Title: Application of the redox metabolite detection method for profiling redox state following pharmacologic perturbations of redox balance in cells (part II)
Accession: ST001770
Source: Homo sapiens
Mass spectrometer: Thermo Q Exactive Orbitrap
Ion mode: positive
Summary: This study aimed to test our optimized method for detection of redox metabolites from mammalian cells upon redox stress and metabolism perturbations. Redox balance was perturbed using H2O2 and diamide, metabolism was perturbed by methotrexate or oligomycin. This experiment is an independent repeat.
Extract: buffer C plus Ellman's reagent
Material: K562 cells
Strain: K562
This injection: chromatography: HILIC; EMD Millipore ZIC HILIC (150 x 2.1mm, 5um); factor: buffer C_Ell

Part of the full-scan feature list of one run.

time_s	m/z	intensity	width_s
1187	250.843	7.8e4	46
1187	380.782	6.3e4	17
1187	738.654	5.9e4	20
1187	790.521	5.8e4	17
1187	526.689	5.4e4	26
1187	780.610	5.4e4	26
1187	544.667	4.7e4	9
1189	414.743	9.8e5	20
1189	476.743	5.9e5	22
1189	332.161	5.6e5	35
1189	372.751	5.4e5	20
1189	452.698	4.6e5	20
1189	514.699	4.4e5	22
1189	676.654	3.8e5	20
1189	638.699	3.5e5	22
1189	614.654	3.0e5	22
1189	578.697	2.6e5	20
1189	516.697	2.5e5	22
1189	176.883	2.3e5	20
1189	454.697	2.2e5	20
1189	640.697	2.0e5	20
1189	590.610	2.0e5	20
1189	508.665	1.9e5	20
1189	752.566	1.9e5	17
1189	678.653	1.8e5	24
1189	776.610	1.7e5	22
1189	592.608	1.6e5	20
1189	814.567	1.5e5	22
1189	574.636	1.4e5	35
1189	232.040	1.3e5	41
1189	654.608	1.3e5	22
1189	534.676	1.2e5	15
1189	698.636	1.1e5	33
1189	340.829	1.1e5	17
1189	374.749	1.0e5	15
1189	914.524	9.8e4	20
1189	510.663	9.6e4	20
1189	736.592	9.4e4	33
1189	636.637	8.9e4	35
1189	696.631	8.8e4	17
1189	690.565	8.6e4	22
1189	545.667	8.3e4	24
1189	646.653	8.0e4	17
1189	876.568	7.6e4	17
1189	245.978	7.4e4	26
1189	916.522	6.2e4	17
1189	336.810	6.0e4	39
1189	176.812	5.9e4	22
1189	792.521	5.7e4	13
1189	687.644	5.5e4	15
1189	603.631	5.5e4	20
1189	288.006	5.5e4	28
1189	665.632	5.3e4	22
1189	774.546	5.2e4	28
1189	180.877	5.1e4	15
1189	525.690	5.1e4	26
1189	290.831	5.0e4	37
1189	718.608	5.0e4	26
1189	518.696	4.9e4	22
1189	456.694	4.9e4	11
1189	176.888	4.7e4	9
1189	728.520	4.5e4	9
1191	176.867	2.6e5	13
1191	552.655	2.6e5	20
1191	714.610	1.9e5	22
1191	652.610	1.5e5	24
1191	438.787	1.5e5	22
1191	854.520	9.2e4	20
1191	533.677	8.6e4	15
1191	607.667	6.5e4	22
1191	692.563	5.7e4	20
1191	618.651	5.4e4	9
1191	565.675	5.2e4	9
1191	577.701	4.8e4	15
1191	280.827	4.7e4	15
1191	796.586	4.5e4	9
1193	852.522	9.7e4	22
1193	418.739	8.0e4	20
1193	234.865	7.9e4	31
1193	765.586	7.5e4	13
1193	756.562	5.7e4	17
1193	596.677	5.3e4	9
1193	602.633	4.9e4	11
1193	556.652	4.7e4	15
1193	638.667	4.6e4	17
1193	892.475	4.5e4	13
1195	277.094	1.6e5	46
1195	515.698	7.2e4	15
1195	707.622	5.6e4	24
1198	836.547	7.1e4	31
1198	900.546	5.3e4	22
1200	222.108	5.7e4	24
1204	674.591	5.0e4	15
1209	582.707	4.8e4	11
1211	420.751	1.3e5	18
1211	340.804	6.9e4	18
1211	476.717	6.1e4	22
1211	332.788	5.7e4	39
1211	454.725	5.6e4	13
1211	520.707	5.6e4	15
